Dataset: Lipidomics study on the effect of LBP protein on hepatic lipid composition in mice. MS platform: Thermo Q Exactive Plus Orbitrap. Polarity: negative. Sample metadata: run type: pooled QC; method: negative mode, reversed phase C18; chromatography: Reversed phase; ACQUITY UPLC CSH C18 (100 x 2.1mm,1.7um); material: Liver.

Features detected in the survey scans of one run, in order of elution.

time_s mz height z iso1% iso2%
1249 728.8075 1.3e5 - - -
1249 780.8207 1.1e5 - - -
1249 624.8642 1.0e5 - - -
1249 640.8367 1.0e5 - - -
1249 796.7950 9.7e4 - - -
1249 604.8071 7.8e4 - - -
1251 254.9151 3.2e5 - - -
1251 322.9020 2.3e5 - - -
1251 708.8232 1.3e5 - - -
1251 792.7906 1.1e5 - - -
1251 404.9267 9.3e4 - - -
1251 556.8771 8.0e4 - - -
1251 848.8068 7.8e4 - - -
1252 294.9513 3.6e5 - - -
1252 226.9642 3.5e5 - - -
1252 572.8493 1.1e5 - - -
1252 336.9394 8.5e4 - - -
1255 326.9011 7.4e5 - - -
1255 258.9140 3.4e5 - - -
1255 336.8565 2.6e5 - - -
1255 472.8305 2.0e5 - - -
1255 540.8177 1.3e5 - - -
1255 608.8059 1.3e5 - - -
1255 410.8623 1.1e5 - - -
1255 546.8360 1.1e5 - - -
1255 478.8490 8.0e4 - - -
1256 660.8205 1.6e5 - - -
1256 396.8891 1.4e5 - - -
1256 676.7929 8.9e4 - - -
1259 802.5568 2.2e5 1 43 -
1259 766.5354 1.5e5 1 49 -
1259 830.5874 1.1e5 - - -
1260 628.8704 7.8e4 - - -
1264 885.5459 1.5e5 1 53 28
1264 804.5719 1.4e5 1 60 -
1264 468.8323 8.1e4 - - -
1266 560.8829 1.0e5 - - -
1267 826.5563 1.5e5 1 50 -
1273 850.5559 1.3e5 - - -
1288 336.8564 1.7e5 - - -
1307 802.5568 2.9e5 1 45 -
1307 804.5717 2.4e5 - - -
1307 826.5565 2.3e5 1 43 -
1307 850.5555 2.1e5 1 51 -
1307 830.5879 1.1e5 - - -
1307 336.8562 1.0e5 - - -
